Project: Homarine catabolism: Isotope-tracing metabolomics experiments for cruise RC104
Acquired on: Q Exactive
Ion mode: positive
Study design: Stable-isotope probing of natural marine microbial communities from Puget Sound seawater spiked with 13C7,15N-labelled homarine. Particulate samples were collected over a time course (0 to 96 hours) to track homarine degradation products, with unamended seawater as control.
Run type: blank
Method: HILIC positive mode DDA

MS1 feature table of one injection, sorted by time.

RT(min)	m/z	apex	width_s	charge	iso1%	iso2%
6.75	225.937	1.8e4	28	-	-	-
6.75	142.086	1.4e4	53	-	-	-
6.75	103.055	1.2e4	27	-	-	-
6.75	213.094	8.8e3	27	-	-	-
6.75	352.047	6.9e3	19	-	-	-
6.75	127.050	6.7e3	82	-	-	-
6.75	258.929	5.2e3	12	-	-	-
6.75	373.994	5.0e3	24	-	-	-
6.77	127.125	8.1e3	27	-	-	-
6.77	138.091	6.0e3	35	-	-	-
6.77	183.102	5.2e3	8	-	-	-
6.80	164.035	1.1e4	21	-	-	-
6.80	173.130	7.9e3	12	-	-	-
6.80	248.172	5.1e3	19	-	-	-
6.80	146.081	4.9e3	46	-	-	-
6.80	186.222	4.9e3	16	-	-	-
6.80	140.082	4.8e3	34	-	-	-
6.82	128.131	3.3e4	22	-	-	-
6.82	181.986	9.6e3	28	-	-	-
6.82	129.066	8.0e3	64	-	-	-
6.82	237.087	7.5e3	28	-	-	-
6.82	188.027	6.2e3	15	-	-	-
6.82	156.933	6.0e3	31	-	-	-
6.82	93.034	5.6e3	47	-	-	-
6.82	214.069	5.3e3	25	-	-	-
6.84	188.092	6.6e3	27	-	-	-
6.84	162.076	5.5e3	50	-	-	-
6.84	204.123	5.4e3	22	-	-	-
6.84	173.092	5.1e3	25	-	-	-
6.84	87.045	4.9e3	15	-	-	-
6.87	215.089	9.6e3	146	-	-	-
6.87	228.123	6.4e3	13	-	-	-
6.87	121.040	6.1e3	22	-	-	-
6.87	181.170	5.7e3	18	-	-	-
6.87	180.952	5.3e3	22	-	-	-
6.87	103.039	5.2e3	26	-	-	-
6.87	358.201	5.0e3	13	-	-	-
6.89	145.105	8.5e3	38	-	-	-
6.89	187.058	6.4e3	13	-	-	-
6.89	98.080	5.8e3	15	-	-	-
6.89	144.066	5.4e3	28	-	-	-
6.89	128.143	5.2e3	37	-	-	-
6.92	210.134	2.4e4	25	-	-	-
6.92	165.076	2.0e4	22	-	-	-
6.92	193.095	8.5e3	76	-	-	-
6.92	188.027	6.7e3	9	-	-	-
6.92	124.041	6.2e3	21	-	-	-
6.92	427.108	5.4e3	12	-	-	-
6.92	297.192	5.3e3	18	-	-	-
6.92	155.118	5.3e3	24	-	-	-
6.92	210.050	5.1e3	21	-	-	-
6.94	330.264	7.7e3	120	-	-	-
6.97	162.112	8.0e3	10	-	-	-
6.97	85.068	5.1e3	10	-	-	-
6.97	154.059	5.0e3	18	-	-	-
7.02	176.128	2.8e4	13	-	-	-
7.02	159.028	6.6e3	31	-	-	-
7.02	296.045	5.5e3	19	-	-	-
7.04	82.049	5.5e3	22	-	-	-
7.06	170.073	6.6e3	18	-	-	-
7.06	125.060	5.9e3	12	-	-	-
7.09	245.149	7.6e3	104	-	-	-
7.09	226.211	7.1e3	82	-	-	-
7.09	103.956	5.2e3	21	-	-	-
7.12	224.881	5.6e3	52	-	-	-
7.12	186.112	4.9e3	22	-	-	-
7.14	104.037	1.3e4	332	-	-	-
7.14	170.117	7.7e3	73	-	-	-
7.14	188.128	7.5e3	83	-	-	-
7.14	186.965	7.2e3	17	-	-	-
7.14	159.030	5.8e3	10	-	-	-
7.14	160.181	5.4e3	13	-	-	-
7.14	97.065	4.8e3	10	-	-	-
7.16	162.112	1.4e4	10	-	-	-
7.16	185.044	1.0e4	20	-	-	-
7.16	104.082	8.1e3	19	-	-	-
7.19	126.103	1.1e4	25	-	-	-
7.19	73.040	7.0e3	44	-	-	-
7.19	125.082	5.6e3	67	-	-	-
7.19	269.866	5.4e3	41	-	-	-
7.21	296.046	4.9e3	14	-	-	-
7.24	83.066	1.7e4	80	-	-	-
7.24	120.102	5.0e3	20	-	-	-
7.24	177.131	4.9e3	16	-	-	-
7.26	195.123	1.1e4	26	-	-	-
7.26	341.036	8.9e3	129	-	-	-
7.26	273.127	5.9e3	15	-	-	-
7.26	139.988	5.5e3	28	-	-	-
7.28	188.027	8.9e3	19	-	-	-
7.28	174.185	6.2e3	51	-	-	-
7.28	122.071	5.9e3	9	-	-	-
7.28	127.098	4.8e3	10	-	-	-
7.31	162.112	3.7e4	9	-	-	-
7.31	163.933	8.0e3	131	-	-	-
7.31	298.908	6.4e3	49	-	-	-
7.31	165.070	6.4e3	19	-	-	-
7.31	77.039	6.2e3	29	-	-	-
7.33	83.056	1.4e4	37	-	-	-
7.33	144.077	1.0e4	24	-	-	-
7.33	148.097	6.7e3	47	-	-	-
7.33	273.153	6.5e3	14	-	-	-
7.33	208.181	5.0e3	64	-	-	-
7.36	340.155	3.1e4	21	1	22	-
7.36	85.051	2.7e4	20	-	-	-
7.36	184.064	2.5e4	19	-	-	-
7.36	251.223	5.7e3	65	-	-	-
7.36	365.204	5.4e3	9	-	-	-
7.36	159.030	4.8e3	11	-	-	-
7.38	338.160	2.0e4	19	-	-	-
7.38	198.112	7.2e3	204	-	-	-
7.38	130.966	5.6e3	9	-	-	-
7.38	169.170	5.4e3	20	-	-	-
7.38	213.139	5.3e3	11	-	-	-
7.38	176.107	5.0e3	13	-	-	-
7.38	140.011	4.9e3	9	-	-	-
7.40	285.144	1.6e4	23	-	-	-
7.40	127.082	1.6e4	24	-	-	-
7.40	124.041	1.1e4	23	-	-	-
7.40	188.027	1.0e4	19	-	-	-
7.40	126.703	6.7e3	20	-	-	-
7.40	237.196	5.9e3	122	-	-	-
7.40	304.284	5.7e3	26	-	-	-
7.40	247.165	5.5e3	27	-	-	-
7.43	127.444	6.6e3	14	-	-	-
7.43	121.040	6.3e3	19	-	-	-
7.43	214.180	5.0e3	17	-	-	-
7.43	129.957	4.9e3	20	-	-	-
7.43	274.936	4.8e3	10	-	-	-
7.45	244.191	9.8e3	12	-	-	-
7.45	164.981	8.2e3	132	-	-	-
7.45	233.012	7.7e3	81	-	-	-
7.45	147.080	7.4e3	74	-	-	-
7.45	101.035	5.2e3	7	-	-	-
7.48	216.066	8.5e3	191	-	-	-
7.48	373.995	6.8e3	75	-	-	-
7.50	236.073	1.3e4	76	-	-	-
7.50	253.923	8.9e3	107	-	-	-
7.50	335.028	4.8e3	9	-	-	-
7.52	150.112	1.0e4	26	-	-	-
7.55	152.071	1.0e4	48	-	-	-
7.55	195.123	8.3e3	45	-	-	-
7.55	189.123	6.5e3	30	-	-	-
7.55	194.129	4.7e3	10	-	-	-
7.55	300.998	4.7e3	17	-	-	-
7.57	258.156	7.2e3	77	-	-	-
7.57	296.046	5.7e3	14	-	-	-
7.57	171.138	5.4e3	23	-	-	-
7.57	147.076	5.4e3	20	-	-	-
7.57	251.223	5.2e3	7	-	-	-
7.59	148.034	1.2e4	107	-	-	-
7.59	240.232	7.3e3	38	-	-	-
7.59	110.060	6.4e3	84	-	-	-
7.59	214.180	6.3e3	9	-	-	-
7.59	176.066	5.6e3	13	-	-	-
7.59	151.087	5.2e3	22	-	-	-
7.62	168.069	6.6e3	60	-	-	-
7.62	213.147	6.5e3	20	-	-	-
7.62	217.159	6.1e3	20	-	-	-
7.62	107.090	4.7e3	15	-	-	-
7.64	157.097	1.0e4	51	-	-	-
7.69	154.134	6.1e3	82	-	-	-
7.71	162.907	2.1e4	168	-	-	-
7.71	200.863	6.0e3	126	-	-	-
7.71	274.936	5.2e3	13	-	-	-
7.71	130.134	5.0e3	11	-	-	-
7.76	272.143	1.1e4	26	-	-	-
7.76	232.937	1.0e4	105	-	-	-
7.76	170.129	8.3e3	250	-	-	-
7.76	75.094	6.6e3	20	-	-	-
7.76	268.154	5.1e3	26	-	-	-
7.76	124.076	4.8e3	31	-	-	-
7.79	112.062	2.6e4	22	-	-	-
7.79	147.959	2.3e4	132	-	-	-
7.79	96.045	1.5e4	22	-	-	-
7.79	159.030	7.6e3	29	-	-	-
7.79	170.027	7.0e3	35	-	-	-
7.79	126.091	6.8e3	82	-	-	-
7.79	229.191	4.9e3	32	-	-	-
7.79	140.011	4.7e3	12	-	-	-
7.81	120.102	2.2e4	18	-	-	-
7.81	181.163	8.2e3	149	-	-	-
7.81	219.047	7.9e3	28	-	-	-
7.81	199.189	6.3e3	22	-	-	-
7.81	105.068	5.6e3	64	-	-	-
7.81	113.046	4.9e3	10	-	-	-
7.84	114.055	1.1e4	40	-	-	-
7.84	213.931	8.5e3	123	-	-	-
7.84	478.280	8.5e3	22	-	-	-
7.84	450.249	7.0e3	13	-	-	-
7.84	142.004	6.2e3	10	-	-	-
7.84	238.180	5.4e3	25	-	-	-
7.84	231.929	5.4e3	32	-	-	-
7.84	128.143	5.1e3	13	-	-	-
7.86	170.154	6.8e3	25	-	-	-
7.86	240.149	6.5e3	27	-	-	-
7.86	312.229	6.4e3	57	-	-	-
7.86	89.080	5.5e3	14	-	-	-
7.86	170.117	5.5e3	15	-	-	-
7.86	157.108	5.2e3	10	-	-	-
7.88	215.089	2.0e4	22	-	-	-
